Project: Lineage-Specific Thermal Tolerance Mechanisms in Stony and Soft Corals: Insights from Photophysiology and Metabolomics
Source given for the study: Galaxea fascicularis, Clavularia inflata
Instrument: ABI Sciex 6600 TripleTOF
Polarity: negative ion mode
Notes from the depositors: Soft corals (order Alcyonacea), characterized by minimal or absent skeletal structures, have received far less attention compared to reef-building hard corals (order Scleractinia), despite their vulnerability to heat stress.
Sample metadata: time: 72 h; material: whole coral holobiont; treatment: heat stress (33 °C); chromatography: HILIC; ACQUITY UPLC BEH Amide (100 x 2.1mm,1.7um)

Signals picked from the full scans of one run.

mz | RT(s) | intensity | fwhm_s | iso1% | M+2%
283.192 | 114 | 1.2e6 | 7 | - | -
808.631 | 114 | 1.2e6 | 4 | - | -
255.176 | 114 | 9.9e5 | 6 | - | -
900.642 | 114 | 9.7e5 | 5 | - | -
85.001 | 114 | 9.5e5 | 81 | - | -
706.476 | 114 | 9.5e5 | 5 | - | -
557.297 | 114 | 8.9e5 | 4 | - | -
156.057 | 114 | 8.7e5 | 32 | - | -
133.041 | 114 | 7.9e5 | 7 | - | -
260.942 | 114 | 7.8e5 | 15 | - | -
172.993 | 114 | 7.6e5 | 12 | - | -
849.469 | 114 | 7.1e5 | 3 | - | -
175.026 | 114 | 6.7e5 | 14 | - | -
292.913 | 115 | 6.7e6 | 18 | - | -
818.592 | 115 | 5.4e6 | 7 | 51 | 40
289.913 | 115 | 4.6e6 | 15 | - | -
291.911 | 115 | 4.0e6 | 17 | - | -
309.207 | 115 | 2.3e6 | 11 | - | -
706.349 | 115 | 1.2e6 | 3 | - | -
319.155 | 115 | 1.1e6 | 14 | - | -
692.459 | 115 | 1.1e6 | 5 | - | -
293.213 | 115 | 7.1e5 | 9 | - | -
931.541 | 115 | 6.8e5 | 8 | - | -
866.515 | 115 | 6.7e5 | 9 | - | -
337.239 | 116 | 5.2e6 | 4 | - | -
886.627 | 116 | 4.5e6 | 7 | 52 | 18
845.612 | 116 | 2.9e6 | 6 | 59 | -
251.202 | 116 | 2.3e6 | 7 | - | -
319.228 | 116 | 1.9e6 | 5 | - | -
289.181 | 116 | 1.2e6 | 8 | - | -
842.637 | 116 | 9.9e5 | 5 | - | -
248.963 | 116 | 9.7e5 | 12 | - | -
336.227 | 116 | 9.4e5 | 16 | - | -
523.257 | 116 | 8.9e5 | 10 | - | -
73.029 | 116 | 8.4e5 | 9 | - | -
295.914 | 116 | 6.2e5 | 4 | - | -
138.971 | 116 | 6.0e5 | 9 | - | -
224.033 | 116 | 6.5e6 | 8 | - | -
292.068 | 116 | 4.9e6 | 6 | - | -
307.192 | 116 | 3.2e6 | 10 | 25 | -
226.030 | 116 | 2.6e6 | 7 | - | -
251.052 | 116 | 2.0e6 | 6 | - | -
86.958 | 116 | 2.0e6 | 5 | - | -
825.622 | 116 | 1.3e6 | 3 | - | -
87.070 | 116 | 1.1e6 | 5 | - | -
314.001 | 116 | 9.5e5 | 10 | - | -
103.004 | 117 | 4.7e6 | 8 | - | -
617.439 | 117 | 3.8e6 | 6 | 41 | -
231.062 | 117 | 2.3e6 | 5 | - | -
227.202 | 117 | 1.9e6 | 8 | - | -
259.170 | 117 | 1.7e6 | 7 | - | -
182.037 | 117 | 1.6e6 | 7 | - | -
166.018 | 117 | 1.3e6 | 7 | - | -
204.052 | 117 | 1.1e6 | 7 | - | -
181.052 | 117 | 1.1e6 | 44 | - | -
241.160 | 117 | 1.0e6 | 7 | - | -
872.612 | 117 | 9.9e5 | 5 | - | -
839.495 | 117 | 8.9e5 | 11 | - | -
103.017 | 117 | 8.6e5 | 24 | - | -
739.515 | 117 | 8.0e5 | 5 | - | -
610.407 | 118 | 1.0e7 | 11 | 36 | 42
152.986 | 118 | 8.0e6 | 7 | - | -
95.952 | 118 | 7.0e6 | 7 | - | -
300.076 | 118 | 5.2e6 | 7 | - | -
243.175 | 118 | 3.8e6 | 3 | - | -
101.024 | 118 | 3.6e6 | 9 | - | -
502.248 | 118 | 1.8e6 | 3 | - | -
80.965 | 118 | 1.4e6 | 9 | - | -
221.067 | 118 | 1.1e6 | 6 | - | -
620.438 | 118 | 1.1e6 | 5 | - | -
739.431 | 118 | 7.3e5 | 5 | - | -
152.035 | 118 | 6.8e5 | 4 | - | -
754.584 | 118 | 5.7e6 | 5 | 51 | -
136.991 | 118 | 4.3e6 | 8 | - | -
623.413 | 118 | 3.8e6 | 7 | 42 | -
209.118 | 118 | 2.2e6 | 4 | - | -
633.215 | 118 | 2.2e6 | 7 | - | -
453.158 | 118 | 2.0e6 | 6 | - | -
137.941 | 118 | 1.8e6 | 43 | - | -
232.042 | 118 | 1.3e6 | 9 | - | -
259.061 | 119 | 5.3e6 | 8 | - | -
572.417 | 119 | 4.6e6 | 6 | 34 | -
664.428 | 119 | 3.7e6 | 7 | 37 | -
650.230 | 119 | 3.7e6 | 5 | 27 | -
242.070 | 119 | 2.6e6 | 7 | - | -
300.087 | 119 | 2.4e6 | 9 | - | -
72.993 | 119 | 2.3e6 | 60 | - | -
694.222 | 119 | 1.4e6 | 4 | - | -
830.287 | 119 | 1.2e6 | 5 | - | -
891.293 | 119 | 1.1e6 | 4 | - | -
787.282 | 119 | 1.1e6 | 5 | - | -
98.956 | 119 | 9.3e5 | 7 | - | -
623.363 | 119 | 8.1e5 | 9 | - | -
243.066 | 119 | 8.1e5 | 8 | - | -
282.077 | 119 | 7.9e5 | 9 | - | -
653.207 | 119 | 6.1e5 | 3 | - | -
650.413 | 120 | 1.0e7 | 7 | 40 | 13
119.976 | 120 | 5.5e6 | 15 | - | -
740.568 | 120 | 3.4e6 | 6 | 51 | -
79.957 | 120 | 3.3e6 | 10 | - | -
71.014 | 120 | 2.4e6 | 45 | - | -
93.029 | 120 | 2.3e6 | 72 | - | -
847.303 | 120 | 1.9e6 | 5 | - | -
183.048 | 120 | 1.6e6 | 9 | - | -
830.565 | 120 | 1.4e6 | 7 | - | -
84.009 | 120 | 1.0e6 | 86 | - | -
786.575 | 120 | 1.0e6 | 4 | - | -
151.026 | 120 | 9.3e5 | 88 | - | -
790.555 | 120 | 9.2e5 | 5 | - | -
149.011 | 120 | 8.7e5 | 16 | - | -
128.035 | 120 | 6.1e5 | 7 | - | -
116.025 | 120 | 7.5e6 | 41 | - | -
596.394 | 120 | 4.4e6 | 6 | 40 | 45
822.500 | 120 | 2.5e6 | 4 | 38 | -
603.422 | 120 | 1.8e6 | 6 | - | -
133.052 | 120 | 1.3e6 | 53 | - | -
769.559 | 120 | 1.1e6 | 5 | - | -
110.940 | 120 | 1.1e6 | 54 | - | -
266.082 | 120 | 1.1e6 | 6 | - | -
227.068 | 120 | 9.3e5 | 9 | - | -
168.016 | 120 | 9.0e5 | 9 | - | -
144.020 | 120 | 8.9e5 | 18 | - | -
188.022 | 120 | 8.4e5 | 21 | - | -
183.067 | 120 | 7.7e5 | 8 | - | -
79.030 | 121 | 8.1e6 | 61 | - | -
86.008 | 121 | 3.0e6 | 94 | - | -
143.035 | 121 | 3.0e6 | 75 | - | -
677.370 | 121 | 2.0e6 | 15 | 49 | -
119.036 | 121 | 1.9e6 | 42 | - | -
80.729 | 121 | 1.5e6 | 5 | - | -
197.118 | 121 | 1.4e6 | 5 | - | -
168.032 | 121 | 1.2e6 | 79 | - | -
593.404 | 121 | 1.2e6 | 8 | - | -
630.434 | 121 | 1.2e6 | 5 | - | -
631.419 | 121 | 1.1e6 | 6 | - | -
202.072 | 121 | 1.1e6 | 5 | - | -
258.065 | 121 | 1.0e6 | 9 | - | -
419.208 | 121 | 9.4e5 | 10 | - | -
159.042 | 121 | 9.3e5 | 5 | - | -
173.036 | 121 | 8.8e5 | 37 | - | -
176.035 | 121 | 8.6e5 | 23 | - | -
471.075 | 121 | 7.1e5 | 9 | - | -
331.106 | 121 | 6.4e5 | 9 | - | -
570.402 | 122 | 5.4e6 | 5 | 36 | -
197.013 | 122 | 4.7e6 | 18 | - | -
135.045 | 122 | 3.3e6 | 17 | - | -
762.530 | 122 | 2.2e6 | 7 | 44 | -
606.422 | 122 | 2.0e6 | 6 | 41 | -
632.413 | 122 | 1.7e6 | 5 | - | -
231.016 | 122 | 1.6e6 | 20 | - | -
138.023 | 122 | 1.2e6 | 5 | - | -
628.325 | 122 | 9.3e5 | 5 | - | -
381.265 | 122 | 9.1e5 | 6 | - | -
635.416 | 122 | 7.8e5 | 5 | - | -
103.030 | 122 | 6.9e5 | 38 | - | -
136.602 | 122 | 6.8e5 | 3 | - | -
785.578 | 122 | 6.5e5 | 4 | - | -
589.408 | 122 | 8.7e6 | 5 | 42 | 8
315.197 | 122 | 2.1e6 | 22 | - | -
592.407 | 122 | 1.6e6 | 5 | - | -
216.981 | 122 | 1.4e6 | 87 | - | -
162.056 | 122 | 9.1e5 | 17 | - | -
708.418 | 122 | 9.0e5 | 5 | - | -
93.022 | 122 | 7.6e5 | 3 | - | -
871.625 | 122 | 6.2e5 | 8 | - | -
743.543 | 122 | 5.9e5 | 3 | - | -
293.916 | 122 | 5.6e5 | 5 | - | -
248.080 | 123 | 1.9e6 | 7 | - | -
297.171 | 123 | 1.6e6 | 5 | - | -
279.160 | 123 | 1.5e6 | 4 | - | -
748.517 | 123 | 1.3e6 | 4 | - | -
233.118 | 123 | 1.1e6 | 22 | - | -
271.207 | 123 | 9.1e5 | 17 | - | -
134.895 | 123 | 9.1e5 | 12 | - | -
99.926 | 123 | 8.4e5 | 9 | - | -
258.125 | 123 | 8.2e5 | 13 | - | -
165.020 | 123 | 8.1e5 | 10 | - | -
169.016 | 123 | 7.4e5 | 17 | - | -
148.015 | 123 | 6.3e5 | 16 | - | -
132.020 | 123 | 6.3e5 | 21 | - | -
793.515 | 123 | 6.3e5 | 14 | - | -
151.015 | 123 | 6.3e5 | 23 | - | -
79.171 | 123 | 5.9e5 | 3 | - | -
200.986 | 123 | 6.1e6 | 20 | - | -
230.997 | 123 | 3.5e6 | 20 | - | -
132.045 | 123 | 3.4e6 | 17 | - | -
150.056 | 123 | 2.6e6 | 20 | - | -
568.362 | 123 | 2.4e6 | 5 | 35 | 43
595.382 | 123 | 1.8e6 | 5 | - | -
321.171 | 123 | 1.7e6 | 21 | - | -
698.521 | 123 | 1.6e6 | 5 | 37 | -
927.512 | 123 | 1.0e6 | 33 | - | -
159.068 | 123 | 7.0e5 | 30 | - | -
253.218 | 123 | 6.8e5 | 9 | - | -
112.004 | 123 | 6.3e5 | 5 | - | -
129.056 | 123 | 6.0e5 | 13 | - | -
274.003 | 124 | 9.9e6 | 19 | 11 | -
94.981 | 124 | 7.1e6 | 18 | - | -
272.078 | 124 | 2.3e6 | 20 | - | -
247.008 | 124 | 1.7e6 | 18 | - | -
